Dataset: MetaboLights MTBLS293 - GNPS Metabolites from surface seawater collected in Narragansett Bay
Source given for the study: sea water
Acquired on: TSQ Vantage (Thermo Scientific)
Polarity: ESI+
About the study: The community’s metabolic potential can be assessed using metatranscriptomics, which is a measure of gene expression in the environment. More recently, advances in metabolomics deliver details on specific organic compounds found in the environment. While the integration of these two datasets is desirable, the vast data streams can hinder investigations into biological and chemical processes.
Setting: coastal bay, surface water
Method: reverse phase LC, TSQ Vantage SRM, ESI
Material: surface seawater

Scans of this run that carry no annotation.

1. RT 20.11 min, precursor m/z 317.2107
108.9469 <684>;
118.9724 <1333>;
137.0996 <903>;
150.9796 <507>;
171.1214 <610>;
185.2141 <477>;
189.1651 <930>;
197.1957 <636>;
213.2720 <451>;
221.1501 <477>;
229.1425 <794>;
237.1051 <702>;
243.0160 <1155>;
253.1874 <622>;
263.1511 <1016>;
271.2227 <846>;
281.1433 <2151>;
299.1322 <9999>

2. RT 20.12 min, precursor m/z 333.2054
149.0282 <6459>;
150.0213 <7182>;
198.1822 <1987>;
212.2560 <540>;
214.1380 <994>;
216.0078 <1586>;
222.1367 <724>;
238.2093 <1051>;
255.2255 <3127>;
256.1531 <9999>;
257.1953 <651>;
274.1173 <1887>;
289.0796 <371>;
291.7799 <764>;
292.9991 <938>;
298.1591 <1214>;
298.7262 <1338>;
316.1786 <5131>

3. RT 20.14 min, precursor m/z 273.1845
105.0357 <346>;
132.9466 <4289>;
149.0173 <782>;
159.1663 <330>;
167.0367 <3911>;
171.0005 <632>;
173.1317 <571>;
189.1360 <557>;
199.0484 <913>;
209.1585 <321>;
212.9917 <1095>;
215.1045 <1207>;
217.1254 <592>;
227.1996 <508>;
227.9374 <2798>;
237.1121 <1090>;
245.1867 <624>;
255.2452 <9999>

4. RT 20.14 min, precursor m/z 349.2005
173.2225 <1086>;
182.0175 <1022>;
184.1269 <1424>;
202.1082 <983>;
229.2833 <1009>;
230.0751 <1186>;
252.2392 <1496>;
257.1305 <2768>;
258.0964 <2026>;
276.1081 <3088>;
280.2022 <2364>;
298.1565 <6342>;
314.2077 <1203>;
315.1862 <1666>;
316.2123 <9999>;
331.1844 <1390>;
332.1392 <3486>;
333.2236 <2159>

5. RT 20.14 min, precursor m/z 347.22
149.0795 <1485>;
157.0943 <1560>;
160.9456 <2091>;
169.1948 <1500>;
175.0104 <4492>;
177.0701 <7778>;
185.1570 <1448>;
203.0041 <1327>;
213.1745 <2138>;
226.9625 <2408>;
237.1450 <3737>;
255.1833 <9999>;
264.2590 <1141>;
265.9043 <1423>;
273.1732 <7045>;
301.2456 <1466>;
311.1048 <1470>;
329.0953 <5834>

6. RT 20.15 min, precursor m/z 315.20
149.0341 <635>;
175.1039 <485>;
181.1249 <644>;
185.1320 <817>;
187.2207 <723>;
201.0755 <720>;
207.1102 <759>;
237.2491 <704>;
241.1215 <1230>;
242.8822 <689>;
249.2038 <502>;
255.0020 <1179>;
259.1741 <693>;
261.0916 <860>;
269.1588 <503>;
279.1495 <2446>;
286.9994 <514>;
297.0638 <9999>

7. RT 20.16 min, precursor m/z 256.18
156.1075 <1798>;
158.0822 <2490>;
172.0667 <2052>;
181.9841 <1817>;
183.0892 <1134>;
186.1788 <1127>;
196.1787 <1158>;
197.1310 <5346>;
198.1234 <9916>;
199.0870 <2600>;
200.0406 <3623>;
211.1081 <3772>;
212.1302 <9682>;
213.0722 <8578>;
214.1013 <9999>;
214.9888 <1435>;
237.1575 <2688>;
238.0871 <5912>

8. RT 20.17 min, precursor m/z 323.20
139.1252 <229>;
168.9691 <273>;
179.1604 <369>;
212.1685 <221>;
249.1833 <797>;
251.1317 <5659>;
263.0539 <235>;
268.0497 <482>;
269.0350 <1311>;
277.1057 <416>;
287.1274 <3003>;
291.1170 <440>;
305.1337 <9999>

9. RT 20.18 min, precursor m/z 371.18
129.0899 <591>;
147.0427 <459>;
188.1246 <246>;
212.8331 <206>;
229.0951 <316>;
241.0029 <531>;
243.1449 <291>;
259.0975 <1316>;
279.1974 <201>;
285.0736 <314>;
297.0323 <420>;
307.3003 <257>;
325.0545 <9999>;
328.1872 <282>;
329.0925 <214>;
353.0669 <1605>

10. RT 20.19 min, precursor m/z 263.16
111.0030 <1070>;
119.0184 <1557>;
129.0684 <601>;
130.9413 <1223>;
134.9950 <1525>;
148.9983 <607>;
151.1527 <629>;
157.0685 <581>;
161.1627 <1237>;
181.1895 <634>;
185.1973 <692>;
199.1268 <3901>;
202.9420 <806>;
209.2001 <1786>;
217.0051 <1723>;
221.0514 <1187>;
227.1764 <3230>;
245.0994 <9999>

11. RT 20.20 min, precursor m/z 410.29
197.1332 <1235>;
201.1647 <1163>;
233.0841 <1146>;
237.0512 <1250>;
265.2417 <724>;
270.1113 <893>;
280.9681 <1556>;
325.2347 <2846>;
347.2817 <9999>;
348.9070 <727>;
351.8711 <1176>;
357.1928 <2367>;
364.7218 <727>;
369.1951 <840>;
374.3167 <3032>;
375.0637 <2922>;
392.0946 <7792>;
393.2047 <2169>

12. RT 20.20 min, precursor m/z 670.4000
280.2255 <1111>;
311.1636 <1504>;
313.3278 <1299>;
328.9947 <9999>;
388.1223 <857>;
414.8239 <1174>;
454.4017 <7778>;
490.8571 <3977>;
544.2456 <822>;
546.1952 <2729>;
553.1604 <883>;
588.4094 <900>;
603.7206 <997>;
613.1613 <752>;
638.2002 <1116>;
651.6183 <640>;
652.7477 <5600>;
653.2740 <828>

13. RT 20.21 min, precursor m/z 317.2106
119.0106 <2763>;
120.0808 <1218>;
137.0682 <633>;
138.1172 <973>;
150.9871 <614>;
157.0938 <764>;
161.0129 <649>;
189.2410 <596>;
190.2307 <929>;
208.0576 <1948>;
216.1439 <1054>;
238.0524 <1638>;
244.0409 <2844>;
254.2956 <992>;
273.0915 <765>;
282.0870 <3559>;
300.1712 <9999>;
301.1267 <1639>

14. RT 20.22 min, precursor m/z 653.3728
275.0885 <2143>;
285.1864 <2783>;
313.3604 <3747>;
341.3008 <2661>;
350.4022 <6240>;
352.3076 <2514>;
443.2930 <5678>;
482.2036 <2558>;
539.5780 <4711>;
553.1757 <3518>;
561.4565 <2035>;
565.5150 <1983>;
575.1319 <3515>;
579.3704 <2115>;
617.8132 <2212>;
634.2032 <2235>;
634.9658 <9999>;
635.5365 <6440>

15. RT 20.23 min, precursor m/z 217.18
93.0129 <828>;
117.0559 <832>;
120.9519 <719>;
128.9424 <2607>;
131.1230 <1230>;
134.9781 <671>;
142.9380 <1049>;
145.0110 <766>;
157.1190 <3593>;
161.0920 <2007>;
171.0846 <4377>;
173.0339 <2344>;
175.0396 <2239>;
176.0409 <898>;
181.0150 <1456>;
184.9517 <2099>;
189.0606 <1288>;
199.0186 <9999>

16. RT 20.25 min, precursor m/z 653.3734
299.3229 <3776>;
376.2201 <7778>;
379.1422 <7543>;
433.3871 <1952>;
498.9462 <5722>;
513.5383 <1992>;
535.2158 <2433>;
538.2865 <3454>;
540.3719 <4065>;
573.1226 <1985>;
580.2166 <5566>;
601.0894 <5078>;
608.7529 <6991>;
610.2648 <4751>;
613.3660 <3808>;
618.2963 <3257>;
623.1135 <2101>;
636.6530 <9999>

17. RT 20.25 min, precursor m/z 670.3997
237.1873 <1578>;
311.3185 <4760>;
312.2239 <2654>;
329.2036 <9999>;
330.2623 <6674>;
355.1377 <1683>;
491.4246 <4082>;
492.1127 <2700>;
519.2385 <1802>;
565.2743 <1610>;
585.1543 <1794>;
599.0577 <1921>;
607.0961 <1721>;
609.0709 <1774>;
635.3104 <3933>;
636.2007 <2998>;
653.0544 <5717>;
654.1801 <3672>

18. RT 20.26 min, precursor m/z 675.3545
513.2726 <9999>;
514.2434 <3376>

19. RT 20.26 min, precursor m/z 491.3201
290.8919 <983>;
293.2434 <618>;
311.3607 <771>;
329.1852 <586>;
331.1108 <1545>;
339.1636 <1064>;
346.2844 <720>;
355.1350 <1483>;
369.6980 <1118>;
371.2060 <9999>;
373.4615 <564>;
392.8428 <836>;
431.3549 <3357>;
437.3607 <673>;
445.2075 <1654>;
455.2206 <7006>;
465.7296 <651>;
473.3858 <5668>

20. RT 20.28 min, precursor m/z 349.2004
118.9412 <972>;
147.0107 <796>;
161.0977 <784>;
173.0176 <815>;
184.9639 <712>;
189.1068 <1462>;
201.0410 <893>;
205.0445 <1416>;
251.2217 <731>;
257.0710 <1581>;
275.0564 <2057>;
279.0469 <1442>;
283.1346 <1321>;
297.0940 <2910>;
313.1013 <1390>;
315.1578 <9999>;
331.0966 <4382>;
332.2297 <1354>

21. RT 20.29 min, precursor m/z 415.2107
119.0033 <9999>;
126.9638 <1166>;
132.9800 <2519>;
144.9246 <217>;
151.0099 <228>;
199.0808 <391>;
216.9734 <278>;
247.0167 <731>;
251.0880 <1262>;
259.0861 <406>;
276.9757 <2042>;
279.0398 <1236>;
295.0222 <4785>;
346.7719 <230>;
369.2992 <233>;
379.2762 <444>;
397.1412 <1308>

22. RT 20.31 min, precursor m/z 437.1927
238.9834 <219>;
243.2679 <317>;
303.1522 <9999>;
304.1013 <673>;
320.7963 <273>;
334.1222 <220>;
377.0189 <366>;
379.3190 <274>;
390.9087 <982>;
391.4153 <301>;
392.2695 <527>;
401.2223 <915>;
407.2722 <1727>;
408.3393 <1067>;
415.7026 <246>;
418.3958 <912>;
419.2244 <687>

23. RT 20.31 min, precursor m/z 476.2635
181.0085 <436>;
265.0729 <1109>;
317.1325 <510>;
343.4224 <373>;
367.7076 <816>;
408.1496 <616>;
415.0536 <6782>;
422.3084 <654>;
431.9166 <9999>;
435.1506 <477>;
441.4979 <313>;
443.3493 <555>;
444.2688 <955>;
447.3127 <432>;
457.1271 <725>;
458.0040 <4204>;
458.8500 <319>;
459.3828 <344>

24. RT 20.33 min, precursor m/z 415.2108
118.9888 <9999>;
119.9581 <3728>;
126.8641 <748>;
132.9984 <1981>;
134.0022 <609>;
144.9351 <373>;
151.0063 <898>;
247.1008 <550>;
248.0573 <355>;
251.1681 <435>;
259.0676 <546>;
277.0742 <1133>;
277.9884 <1301>;
279.2172 <817>;
280.1347 <612>;
295.0604 <4331>;
296.1468 <2394>;
398.1052 <1019>

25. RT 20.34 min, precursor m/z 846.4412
414.9539 <1300>;
431.9713 <5971>;
442.1565 <2968>;
468.0000 <430>;
589.5344 <874>;
609.1474 <3586>;
624.8267 <3178>;
774.1581 <1947>;
800.5831 <2145>;
810.5175 <9999>;
828.4921 <2961>

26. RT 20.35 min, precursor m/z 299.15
128.8618 <883>;
134.9810 <1897>;
146.9518 <1666>;
157.0958 <864>;
164.8830 <6518>;
171.0836 <766>;
185.0940 <1082>;
197.0838 <1047>;
199.0235 <1111>;
207.1787 <1056>;
211.1123 <796>;
221.1116 <1031>;
225.1723 <624>;
239.1619 <2115>;
253.2309 <1070>;
257.1250 <1081>;
263.1266 <4968>;
281.1294 <9999>

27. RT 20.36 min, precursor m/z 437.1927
159.1362 <221>;
243.0803 <412>;
259.0782 <220>;
303.1175 <9999>;
304.0911 <1855>;
343.1908 <248>;
378.1783 <293>;
403.0170 <371>;
407.2215 <906>;
408.2059 <237>

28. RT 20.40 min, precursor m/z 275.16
171.0870 <238>;
173.1521 <730>;
175.1232 <240>;
187.1467 <300>;
193.0836 <370>;
194.9770 <1089>;
197.1666 <755>;
200.9661 <297>;
211.1537 <967>;
213.2052 <616>;
215.2103 <397>;
219.1215 <256>;
221.2032 <933>;
229.0771 <1047>;
231.1344 <1407>;
239.1880 <3430>;
247.2558 <256>;
257.1093 <9999>

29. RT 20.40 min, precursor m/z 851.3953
437.2523 <8808>;
438.3519 <9999>;
450.9627 <770>;
670.1974 <583>;
694.0311 <629>;
834.4907 <332>

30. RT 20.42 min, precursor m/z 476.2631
189.2060 <973>;
299.2534 <622>;
395.1469 <726>;
406.2315 <760>;
414.3577 <657>;
415.8852 <4885>;
416.3864 <1593>;
426.1410 <1025>;
431.1701 <7026>;
431.9323 <1144>;
432.7191 <1777>;
433.2872 <4355>;
441.0158 <3386>;
446.5444 <763>;
458.1958 <1329>;
459.0452 <9999>;
468.1196 <2156>;
476.2596 <2563>
